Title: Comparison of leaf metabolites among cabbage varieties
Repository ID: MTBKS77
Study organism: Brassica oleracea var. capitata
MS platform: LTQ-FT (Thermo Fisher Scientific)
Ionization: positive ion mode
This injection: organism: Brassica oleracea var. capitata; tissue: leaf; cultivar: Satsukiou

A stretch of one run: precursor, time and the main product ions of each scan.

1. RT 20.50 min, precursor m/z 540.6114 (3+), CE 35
strong (>30%): 736.6212 614.4560 525.3549 522.1918 419.1946 378.2642 360.1606 243.0655 209.3161 177.0597

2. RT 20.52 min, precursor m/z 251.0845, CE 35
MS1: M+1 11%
strong (>30%): 130.0696
medium (5-30%): 235.0342 233.0775
weak (<5%): 227.9040 223.1894 209.8951 205.0723 164.1610 134.1205 116.9837

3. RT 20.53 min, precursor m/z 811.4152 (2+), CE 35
strong (>30%): 736.5900 680.4671
medium (5-30%): 1165.6263 1164.5206 788.6000 787.8405 737.4797 723.1413 679.8425 666.1314

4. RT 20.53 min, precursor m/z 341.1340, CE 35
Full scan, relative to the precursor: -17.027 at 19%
strong (>30%): 325.1736 323.1799
medium (5-30%): 324.0920 320.9963 305.2273 297.2911 295.2096 278.0627 251.8737 211.7988

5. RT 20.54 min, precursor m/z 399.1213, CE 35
strong (>30%): 380.9934 237.0457
medium (5-30%): 367.0558 309.3016 251.1921 225.2467 204.8805 177.1197 144.1600 130.1297

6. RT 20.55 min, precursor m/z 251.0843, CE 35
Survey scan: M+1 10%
strong (>30%): 234.9749 232.9245 210.0411
medium (5-30%): 223.1432 222.2840 218.8972 209.0563 205.0981 179.2152 175.0105

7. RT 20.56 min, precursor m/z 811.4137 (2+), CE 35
strong (>30%): 736.6400 680.1382
medium (5-30%): 1221.6096 1165.6045 1164.5972 788.0997 737.5174 722.7442 681.0772 666.1533

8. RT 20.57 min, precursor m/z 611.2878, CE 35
strong (>30%): 449.2400 448.2344 398.2852 397.2727
medium (5-30%): 578.3102 450.1845 437.1951 399.2776 366.2296 195.1572

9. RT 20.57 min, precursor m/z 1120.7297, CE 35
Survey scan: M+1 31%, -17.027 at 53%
strong (>30%): 1093.3761 1077.9221 1072.6404 1010.5522 1007.6564 879.5956 853.0262
medium (5-30%): 1023.4034 948.8694 781.3708

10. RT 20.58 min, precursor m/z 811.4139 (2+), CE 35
strong (>30%): 737.0089 736.3107 680.5021 679.8373
medium (5-30%): 1221.5364 1165.5691 1164.5637 788.1473 723.1070 666.1379

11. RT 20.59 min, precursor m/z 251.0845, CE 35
strong (>30%): 234.9085 232.9339 205.1051 130.0179
medium (5-30%): 223.0345 219.1908 215.2117 207.1429 195.2195 117.1568

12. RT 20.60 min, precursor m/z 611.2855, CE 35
strong (>30%): 449.2137 448.2352 398.2917 397.2642
medium (5-30%): 578.2569 450.1985 437.1338 399.3341 366.2191 195.1144

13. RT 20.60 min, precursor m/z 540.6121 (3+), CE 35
strong (>30%): 736.8024 509.9582
medium (5-30%): 933.5508 808.6322 680.0333 616.3396 582.8312 522.9752 470.7666 396.4695

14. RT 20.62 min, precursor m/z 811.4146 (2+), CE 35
strong (>30%): 788.2473 737.1109 736.4378 680.1451
medium (5-30%): 1222.6187 1165.5802 1164.5664 722.8040 680.9382 666.0690

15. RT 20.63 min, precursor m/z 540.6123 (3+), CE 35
strong (>30%): 736.4327 483.1022 482.3863 456.0604 378.8661 237.2662
medium (5-30%): 679.8950 348.6271 310.3751 256.2180

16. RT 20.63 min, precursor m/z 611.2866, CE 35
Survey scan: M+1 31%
strong (>30%): 578.2516 449.1909 448.1796 398.2979 397.3491
medium (5-30%): 450.2128 437.1787 399.3405 366.2223 195.1346

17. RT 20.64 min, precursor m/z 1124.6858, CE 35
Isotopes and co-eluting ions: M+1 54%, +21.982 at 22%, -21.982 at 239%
strong (>30%): 1066.6757 1065.6980
medium (5-30%): 1106.6216 1105.6639 995.7338 994.6562
weak (<5%): 1096.6205 1095.5760 1038.7225 1037.7711

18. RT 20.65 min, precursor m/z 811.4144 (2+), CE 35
strong (>30%): 737.0209 736.4023 680.1249
medium (5-30%): 1165.6233 1164.6044 793.1231 788.1505 723.1033 680.9907 666.0634

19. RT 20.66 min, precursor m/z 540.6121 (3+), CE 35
strong (>30%): 523.1953 503.5994 495.5135 491.3796 483.4077 482.6238 336.0728 241.1698 219.3877
medium (5-30%): 718.2838

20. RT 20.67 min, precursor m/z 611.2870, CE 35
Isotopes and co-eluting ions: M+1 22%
strong (>30%): 450.2202 449.2117 448.2053 398.2488 397.2006
medium (5-30%): 578.2525 437.1704 399.3744 366.2742 195.0465

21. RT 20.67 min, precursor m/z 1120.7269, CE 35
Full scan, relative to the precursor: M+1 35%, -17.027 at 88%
strong (>30%): 1093.6185 1077.1271 994.6550 990.0312 879.4012 496.9781
medium (5-30%): 1056.6149 958.2262 721.4680 645.8615

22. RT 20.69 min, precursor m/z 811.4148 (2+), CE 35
strong (>30%): 736.6663 680.1539
medium (5-30%): 1165.5586 1164.5044 1065.4608 788.2889 737.4880 722.6929 681.0233 666.0870

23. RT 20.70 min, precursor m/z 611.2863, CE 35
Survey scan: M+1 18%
strong (>30%): 578.2675 449.2430 448.2548 398.2826 397.3275
medium (5-30%): 450.2275 437.2075 399.2956 366.2684 195.1640

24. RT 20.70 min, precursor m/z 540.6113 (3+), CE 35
strong (>30%): 737.3975 579.6258 523.1823 482.4545 476.0536 459.7508 398.2906 262.0673 219.2097 189.3632

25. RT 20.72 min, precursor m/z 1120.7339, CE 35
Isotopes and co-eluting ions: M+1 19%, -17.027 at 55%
strong (>30%): 1106.2251 1105.5883 1102.3411 1093.8379 990.1049 976.5276
medium (5-30%): 1062.8665 863.4927 777.7418 554.3105

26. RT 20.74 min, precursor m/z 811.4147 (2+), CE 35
strong (>30%): 736.6075 680.1013
medium (5-30%): 1221.7083 1165.5676 1164.5146 788.1221 737.5411 722.6116 680.9908 666.1005

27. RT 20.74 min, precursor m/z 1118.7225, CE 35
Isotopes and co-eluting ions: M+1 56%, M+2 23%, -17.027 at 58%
strong (>30%): 1054.2068 918.7124 833.4879 658.2714 417.0706
medium (5-30%): 1008.3416

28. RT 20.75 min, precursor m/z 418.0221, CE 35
strong (>30%): 339.0310
medium (5-30%): 288.9250
weak (<5%): 210.0531

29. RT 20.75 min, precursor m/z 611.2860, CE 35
strong (>30%): 578.2484 449.1884 448.2038 398.2394 397.2464
medium (5-30%): 450.2831 437.1844 399.2874 366.1656 195.1190

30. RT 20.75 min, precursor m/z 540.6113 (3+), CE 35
strong (>30%): 754.2845 531.1158 522.4042 492.0469 475.7013 461.1592 453.8567 296.2399 236.8510 219.1644

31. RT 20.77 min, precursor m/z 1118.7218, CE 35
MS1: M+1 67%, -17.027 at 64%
strong (>30%): 975.3232 741.6152 740.1313 610.1130

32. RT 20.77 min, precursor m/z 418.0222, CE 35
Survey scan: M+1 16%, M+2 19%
strong (>30%): 339.0155
medium (5-30%): 289.0066
weak (<5%): 210.1129

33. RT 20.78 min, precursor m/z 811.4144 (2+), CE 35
strong (>30%): 737.0085 736.3287 680.0797
medium (5-30%): 1165.6587 1164.5424 793.2553 788.1143 722.6455 680.9170 666.1209

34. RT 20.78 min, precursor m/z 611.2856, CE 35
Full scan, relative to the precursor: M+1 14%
strong (>30%): 578.2604 449.2243 448.2507 398.2831 397.2700
medium (5-30%): 450.1376 437.2051 399.3089 366.1943 195.1212

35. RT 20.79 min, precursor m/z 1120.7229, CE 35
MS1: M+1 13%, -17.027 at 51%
strong (>30%): 1093.8644 1036.6300 1010.4829 996.0355 990.0161 878.1031 863.3501 821.9080 777.8729 714.7297

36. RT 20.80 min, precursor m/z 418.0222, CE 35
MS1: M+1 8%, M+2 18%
strong (>30%): 339.0312
medium (5-30%): 288.9205
weak (<5%): 342.9232 210.0464

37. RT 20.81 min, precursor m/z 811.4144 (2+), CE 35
strong (>30%): 736.5732 680.0838
medium (5-30%): 1165.6066 1164.5063 793.1761 788.2538 737.4699 722.6192 680.9896 666.5026

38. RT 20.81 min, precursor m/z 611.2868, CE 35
strong (>30%): 578.2482 449.2742 448.3530 398.2814 397.3190
medium (5-30%): 450.1697 437.1895 399.3560 366.2031 195.1742

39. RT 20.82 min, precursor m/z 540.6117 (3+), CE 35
strong (>30%): 736.4251 525.2532 497.5693 459.8057 453.5186 442.3426 406.8289 393.9675 327.2023 320.2153

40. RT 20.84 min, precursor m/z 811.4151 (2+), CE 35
strong (>30%): 737.4780 736.7137 680.4997
medium (5-30%): 1165.5941 1164.5872 788.2829 722.7474 679.7681 666.6206 665.9756

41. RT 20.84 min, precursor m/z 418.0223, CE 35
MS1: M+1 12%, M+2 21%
strong (>30%): 339.0459
medium (5-30%): 288.9736
weak (<5%): 342.9401 210.0730

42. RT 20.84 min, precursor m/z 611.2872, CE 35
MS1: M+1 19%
strong (>30%): 449.2755 448.2411 398.3147 397.2810
medium (5-30%): 578.3572 450.2366 437.2115 399.4061 366.2870 195.1167

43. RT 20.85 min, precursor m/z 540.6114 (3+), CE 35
strong (>30%): 736.3765 522.9702
medium (5-30%): 901.4401 442.0348 435.2305 384.4329 356.6202 347.4035 278.2348 219.2982

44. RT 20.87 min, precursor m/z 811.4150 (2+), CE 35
strong (>30%): 736.6483 680.1298
medium (5-30%): 1165.5615 1164.4917 788.1874 737.5286 722.6408 680.9490 666.1085
weak (<5%): 1065.5010

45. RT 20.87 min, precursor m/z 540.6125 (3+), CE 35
strong (>30%): 671.3973 523.1568 514.2699 494.7211 474.5649 459.2629 377.9854 361.3464 327.0836
medium (5-30%): 807.6713

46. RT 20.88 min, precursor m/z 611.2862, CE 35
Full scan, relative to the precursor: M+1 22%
strong (>30%): 450.2791 449.2433 448.1823 398.2537 397.2457
medium (5-30%): 579.2527 578.2735 437.1824 399.3700 195.1675

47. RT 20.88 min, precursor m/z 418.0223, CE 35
strong (>30%): 339.0274
medium (5-30%): 288.9720
weak (<5%): 210.0785

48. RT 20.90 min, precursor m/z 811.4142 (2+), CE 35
strong (>30%): 736.6124 680.5325
medium (5-30%): 1221.6111 1165.6162 1164.5840 788.5258 787.8588 737.3997 723.0677 679.8046

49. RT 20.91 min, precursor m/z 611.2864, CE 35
strong (>30%): 449.2720 448.2461 398.2530 397.2156
medium (5-30%): 579.2473 578.2387 450.3190 437.1883 399.3724 195.1180

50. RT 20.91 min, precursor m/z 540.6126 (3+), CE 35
strong (>30%): 750.3044 736.3976 671.7628 530.0497 519.0193 504.2265 496.1285 471.8865 409.1978 355.3010

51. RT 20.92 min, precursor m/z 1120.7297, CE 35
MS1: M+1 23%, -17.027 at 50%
strong (>30%): 1093.5481 1089.1177 1010.5836 989.9153
medium (5-30%): 1036.8199 948.1694 879.3218 875.7242 858.1779 777.7600

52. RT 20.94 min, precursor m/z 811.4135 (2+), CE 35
strong (>30%): 736.6000 680.1300
medium (5-30%): 1165.5586 1164.5437 1065.4620 788.1790 737.3929 722.6397 680.9048 666.0591

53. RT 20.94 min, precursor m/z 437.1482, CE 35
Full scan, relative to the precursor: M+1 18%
strong (>30%): 308.0779
weak (<5%): 179.1453 130.1651

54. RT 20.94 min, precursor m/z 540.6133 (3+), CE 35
strong (>30%): 736.4514 523.2308 496.0739 474.7488 446.9342 443.0616 412.4191 411.0006 396.3080 207.2639

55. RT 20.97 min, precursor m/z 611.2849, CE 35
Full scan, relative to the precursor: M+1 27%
strong (>30%): 578.2630 449.2306 448.2191 398.2795 397.2828
medium (5-30%): 579.2774 450.1846 399.2692 366.2024 195.1254

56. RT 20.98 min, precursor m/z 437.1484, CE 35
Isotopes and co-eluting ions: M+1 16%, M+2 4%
strong (>30%): 308.1047
weak (<5%): 179.1863

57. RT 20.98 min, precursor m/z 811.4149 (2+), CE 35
strong (>30%): 736.6496 680.0951
medium (5-30%): 1165.5131 1164.5479 793.2298 788.1870 737.5050 722.7051 680.9446 666.5442

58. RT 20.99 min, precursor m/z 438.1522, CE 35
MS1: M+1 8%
strong (>30%): 309.1412 308.1640
weak (<5%): 291.0579 180.1239 179.0945 130.1624

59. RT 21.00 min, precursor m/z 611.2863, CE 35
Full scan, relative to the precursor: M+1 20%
strong (>30%): 578.2506 449.2729 448.2651 398.2673 397.2516
medium (5-30%): 450.3287 437.1893 399.3021 366.2353 195.0683

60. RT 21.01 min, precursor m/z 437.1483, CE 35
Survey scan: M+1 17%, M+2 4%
strong (>30%): 308.0304
weak (<5%): 179.0225

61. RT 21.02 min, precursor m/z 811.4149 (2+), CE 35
strong (>30%): 736.6002 680.0765
medium (5-30%): 1165.5844 1164.5607 1065.5061 788.0986 737.4111 722.6708 680.9757 666.0802

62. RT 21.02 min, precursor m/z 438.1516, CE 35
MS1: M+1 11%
strong (>30%): 309.0828 308.0942
weak (<5%): 180.2290 179.1175

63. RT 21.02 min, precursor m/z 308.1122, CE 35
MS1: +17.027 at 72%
strong (>30%): 262.1260 179.0847
medium (5-30%): 290.0862 280.0001 244.0492 233.1354 162.1165 130.0697
weak (<5%): 265.9375 202.0638

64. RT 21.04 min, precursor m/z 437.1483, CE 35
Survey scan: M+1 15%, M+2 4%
strong (>30%): 308.0915
weak (<5%): 179.2090

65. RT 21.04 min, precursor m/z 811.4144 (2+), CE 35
strong (>30%): 736.6573 680.1146
medium (5-30%): 1165.5908 1164.5879 793.5751 788.1823 737.4682 723.0778 681.0616 666.1674

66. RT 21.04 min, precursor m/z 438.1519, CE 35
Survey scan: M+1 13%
strong (>30%): 309.1462 308.1768
weak (<5%): 180.1455 179.1301 130.1504

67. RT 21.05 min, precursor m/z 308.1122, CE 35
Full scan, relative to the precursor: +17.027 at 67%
strong (>30%): 262.1019 179.0769
medium (5-30%): 290.0869 279.9889 244.0422 233.0988 162.1116 130.1047
weak (<5%): 265.9557 202.1183

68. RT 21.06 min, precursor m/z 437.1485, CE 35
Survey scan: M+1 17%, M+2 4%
strong (>30%): 308.0885
weak (<5%): 179.1740 130.1882

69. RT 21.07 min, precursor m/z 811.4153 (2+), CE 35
strong (>30%): 736.6639 680.1693
medium (5-30%): 1165.4668 1164.4608 793.2974 788.2093 737.4582 722.6523 681.0532 666.0659

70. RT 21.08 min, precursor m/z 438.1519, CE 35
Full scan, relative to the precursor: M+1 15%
strong (>30%): 309.0599 308.1039
weak (<5%): 291.1096 180.1383 179.0905 130.1150

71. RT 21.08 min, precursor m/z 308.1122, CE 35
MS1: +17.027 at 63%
strong (>30%): 262.0714 244.0599
medium (5-30%): 290.1357 280.0257 266.0367 179.0901 162.0630 130.1418
weak (<5%): 233.0659 202.0764

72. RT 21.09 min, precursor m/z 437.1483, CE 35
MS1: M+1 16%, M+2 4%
strong (>30%): 308.0615
weak (<5%): 179.0954 130.2128

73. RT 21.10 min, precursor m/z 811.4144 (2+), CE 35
strong (>30%): 737.4457 736.6896 680.1734
medium (5-30%): 1165.5023 1164.5635 1066.5094 788.6036 722.7089 680.9548 666.2992

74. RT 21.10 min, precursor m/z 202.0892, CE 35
strong (>30%): 184.9546 132.0690 113.1395
medium (5-30%): 159.1033 156.1933 85.0887
weak (<5%): 174.1673 139.1656 129.9774 122.1226

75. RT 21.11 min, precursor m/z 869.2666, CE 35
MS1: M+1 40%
strong (>30%): 500.9999 369.0103 339.1163
medium (5-30%): 836.9296 804.3967 794.5715 706.8598 351.0335 320.9002
weak (<5%): 805.4825

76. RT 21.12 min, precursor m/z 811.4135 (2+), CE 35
strong (>30%): 736.6231 680.6179
medium (5-30%): 1165.6205 1164.6345 1066.5029 788.1748 737.4970 722.7383 679.8148 666.2236

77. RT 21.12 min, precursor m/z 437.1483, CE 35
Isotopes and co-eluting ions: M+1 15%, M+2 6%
strong (>30%): 308.1425
weak (<5%): 179.1252 130.1868

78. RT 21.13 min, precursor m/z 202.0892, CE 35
strong (>30%): 185.0195 132.0694 113.0732
medium (5-30%): 159.0210 85.0783
weak (<5%): 174.1438 122.1055 115.0792 97.0954 88.1101

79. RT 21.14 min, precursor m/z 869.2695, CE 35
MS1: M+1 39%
strong (>30%): 500.9380 369.1151 339.0802
medium (5-30%): 854.5206 850.6422 849.4395 832.7344 707.2105 351.2911 321.1117

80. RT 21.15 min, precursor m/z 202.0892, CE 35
strong (>30%): 185.0796 132.0438 113.0774
medium (5-30%): 159.0038 156.1623
weak (<5%): 174.0654 139.0307 115.1407 97.1018 88.1129

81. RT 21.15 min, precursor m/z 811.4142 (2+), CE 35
strong (>30%): 736.6500 680.1252
medium (5-30%): 1165.5068 1164.5529 788.9316 788.2061 737.4804 722.8027 681.0014 666.5146

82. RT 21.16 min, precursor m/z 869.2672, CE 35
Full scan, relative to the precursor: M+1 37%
strong (>30%): 500.9435 369.0449 338.9530
medium (5-30%): 837.4162 831.8360 823.7054 807.9929 706.8148 351.1876 247.1204

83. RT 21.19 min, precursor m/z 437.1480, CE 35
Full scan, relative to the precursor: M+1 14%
strong (>30%): 308.0670
weak (<5%): 178.9974 130.2556

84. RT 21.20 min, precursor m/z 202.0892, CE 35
strong (>30%): 185.1195 132.0318 113.0707 98.1016
medium (5-30%): 159.0610 156.1525 85.0774
weak (<5%): 174.1579 122.1470 115.1278

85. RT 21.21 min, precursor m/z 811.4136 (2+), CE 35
strong (>30%): 736.6208 680.0960
medium (5-30%): 1221.5870 1165.5638 1164.5464 788.1373 737.5306 722.6398 680.9848 666.1660

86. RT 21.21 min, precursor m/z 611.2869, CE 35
strong (>30%): 578.2440 449.2997 448.2444 398.3055 397.3209
medium (5-30%): 450.2215 437.2108 399.3429 366.2678 195.1244

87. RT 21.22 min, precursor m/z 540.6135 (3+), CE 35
strong (>30%): 736.5164 509.6722
medium (5-30%): 811.4312 718.6546 626.2342 528.9644 522.1705 442.7678 438.0926 379.2260

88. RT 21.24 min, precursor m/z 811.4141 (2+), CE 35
strong (>30%): 736.6532 680.5026
medium (5-30%): 1165.5787 1164.5901 793.3084 788.1895 737.5281 722.7540 679.7845 666.1645

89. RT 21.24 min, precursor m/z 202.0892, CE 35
strong (>30%): 184.9907 132.1060 113.0468
medium (5-30%): 159.0902
weak (<5%): 139.0437 122.1398 88.1035 81.1099

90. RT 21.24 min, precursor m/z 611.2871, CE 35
strong (>30%): 449.2296 448.2101 398.2300 397.2486
medium (5-30%): 579.2684 578.2094 450.2368 437.2108 399.2132 195.0631

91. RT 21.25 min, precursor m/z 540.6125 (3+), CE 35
strong (>30%): 736.3740 597.0410 591.4897 483.4189 482.5729 477.1208 442.0823 419.2451 386.2889 275.1799

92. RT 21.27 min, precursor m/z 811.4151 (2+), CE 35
strong (>30%): 736.6663 680.4908
medium (5-30%): 1165.5906 1164.5521 788.1588 737.4417 723.0908 722.3925 679.8660 666.1843

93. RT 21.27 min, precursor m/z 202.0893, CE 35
strong (>30%): 184.9265 132.1315 113.0673
medium (5-30%): 159.1225 156.1376 98.1067 85.0768
weak (<5%): 174.1719 115.1407 81.1044

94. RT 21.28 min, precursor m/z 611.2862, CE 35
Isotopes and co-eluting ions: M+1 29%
strong (>30%): 578.3127 449.2651 448.2696 398.3109 397.2910
medium (5-30%): 450.2473 437.2171 399.3687 366.2095 195.1098

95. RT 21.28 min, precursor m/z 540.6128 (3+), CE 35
strong (>30%): 773.8925 722.2264 582.7896 522.3611 512.1192 456.5286 428.8478 327.5828
medium (5-30%): 736.3743 424.7766

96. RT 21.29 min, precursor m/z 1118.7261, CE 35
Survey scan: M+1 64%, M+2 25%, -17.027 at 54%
strong (>30%): 1100.4973 1019.0338 731.4893
medium (5-30%): 1075.0675 908.4377 872.2001 793.3325 790.1147 340.2036 329.9118

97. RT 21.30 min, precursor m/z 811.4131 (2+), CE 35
strong (>30%): 737.4763 736.6785 680.1339
medium (5-30%): 1165.5688 1164.5417 793.9761 788.2110 722.7936 680.9702 666.2631

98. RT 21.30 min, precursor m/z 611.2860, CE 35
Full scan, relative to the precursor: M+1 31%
strong (>30%): 578.2684 449.2155 448.2307 398.2739 397.2912
medium (5-30%): 450.1937 437.1749 399.3715 366.2108 195.1094

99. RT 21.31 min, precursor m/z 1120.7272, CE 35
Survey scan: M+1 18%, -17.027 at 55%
strong (>30%): 1084.4834 1060.9421 1026.2311 1010.7107 1007.6218 990.0624 964.6108 797.3751 756.1205 651.3735

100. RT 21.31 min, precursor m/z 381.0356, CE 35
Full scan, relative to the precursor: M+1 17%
strong (>30%): 312.9670 312.0462

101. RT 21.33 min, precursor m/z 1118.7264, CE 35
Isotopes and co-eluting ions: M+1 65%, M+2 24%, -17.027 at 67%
strong (>30%): 1103.7869 1053.3571 973.2134 956.4430 850.6648 825.7256 647.2622
medium (5-30%): 1100.6636 998.0892 996.0017

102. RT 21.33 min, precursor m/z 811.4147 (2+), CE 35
strong (>30%): 737.0039 736.3896 680.0792
medium (5-30%): 1165.5226 1164.5413 1065.4950 788.2138 722.7141 681.0000 666.0200

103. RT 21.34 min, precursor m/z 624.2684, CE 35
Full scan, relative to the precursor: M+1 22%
strong (>30%): 606.1013 358.0754
medium (5-30%): 588.1902 411.3339 376.1481 370.0528 340.2322 219.2385
weak (<5%): 538.2491 201.1734

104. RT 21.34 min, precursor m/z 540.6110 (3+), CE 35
strong (>30%): 736.4810 523.2198 497.8132 415.3380
medium (5-30%): 808.2098 522.3524 509.0624 490.6066 310.4233 193.2117

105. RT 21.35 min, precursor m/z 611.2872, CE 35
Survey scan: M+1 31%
strong (>30%): 578.2321 449.2595 448.2577 398.2837 397.2794
medium (5-30%): 450.2576 437.2391 399.3189 366.2938 195.1196

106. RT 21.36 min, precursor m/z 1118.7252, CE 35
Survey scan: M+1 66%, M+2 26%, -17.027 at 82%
strong (>30%): 1100.0592 1097.7711 968.1052
medium (5-30%): 1002.1492 967.2322 858.5272 821.4004 759.9539 719.3600 685.2099

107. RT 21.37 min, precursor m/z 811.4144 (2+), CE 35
strong (>30%): 736.6151 680.5081
medium (5-30%): 1165.6040 1164.6235 788.5370 787.8022 737.4634 723.0059 679.8087 666.1337

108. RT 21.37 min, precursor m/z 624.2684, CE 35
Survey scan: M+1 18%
strong (>30%): 606.1209 358.1181
medium (5-30%): 607.2789 588.2231 411.2169 376.1306 370.1066 340.2304
weak (<5%): 520.1484 412.3046

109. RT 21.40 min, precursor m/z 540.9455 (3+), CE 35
strong (>30%): 736.9854 736.3723
medium (5-30%): 680.2158 555.5909 552.1323 509.8614 491.7084 466.8403 407.0496 400.0246

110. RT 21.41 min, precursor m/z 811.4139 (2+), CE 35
strong (>30%): 736.9780 736.3011 680.4678
medium (5-30%): 1165.5748 1164.5225 793.7176 788.2470 722.7908 679.8333 666.4757

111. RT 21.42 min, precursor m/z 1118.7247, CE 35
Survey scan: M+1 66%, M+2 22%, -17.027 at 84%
strong (>30%): 1082.1180 956.2986 890.2269
medium (5-30%): 911.9583 813.3824

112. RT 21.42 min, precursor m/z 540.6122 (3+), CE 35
strong (>30%): 852.2440 808.3327 523.2401 522.2969 513.4190 497.7281 392.4337 376.4919 314.5787 219.3438

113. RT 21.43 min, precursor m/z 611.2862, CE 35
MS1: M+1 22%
strong (>30%): 578.2501 449.2145 448.2574 398.2468 397.2631
medium (5-30%): 579.2567 450.1807 437.1736 399.2286 195.0809

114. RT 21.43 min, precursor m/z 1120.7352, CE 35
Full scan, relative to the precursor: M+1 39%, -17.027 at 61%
strong (>30%): 1093.7634 1032.2737 1007.2939 990.0470 890.1604
medium (5-30%): 1010.3228 1008.1100 973.5916 964.5665 766.9617

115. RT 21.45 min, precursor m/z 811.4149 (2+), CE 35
strong (>30%): 737.4810 736.7235 680.1852
medium (5-30%): 1165.5649 1164.4691 794.0151 788.6337 723.0798 681.0057 666.5870

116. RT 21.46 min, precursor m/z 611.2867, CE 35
strong (>30%): 450.3279 449.2503 448.2158 398.2330 397.2150
medium (5-30%): 579.3033 578.3338 399.3215 366.2012 195.1256

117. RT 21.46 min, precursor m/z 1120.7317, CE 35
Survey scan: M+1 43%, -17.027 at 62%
strong (>30%): 1094.0635 1093.3557 1010.6008 1007.7678 890.0796
medium (5-30%): 1103.6907 1065.9470 740.2204 666.2097 455.1992

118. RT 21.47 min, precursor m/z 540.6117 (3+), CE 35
strong (>30%): 523.2010 512.4296 509.6049 441.0125 419.2975 220.8791 219.2599
medium (5-30%): 745.1591 416.2292 236.8230
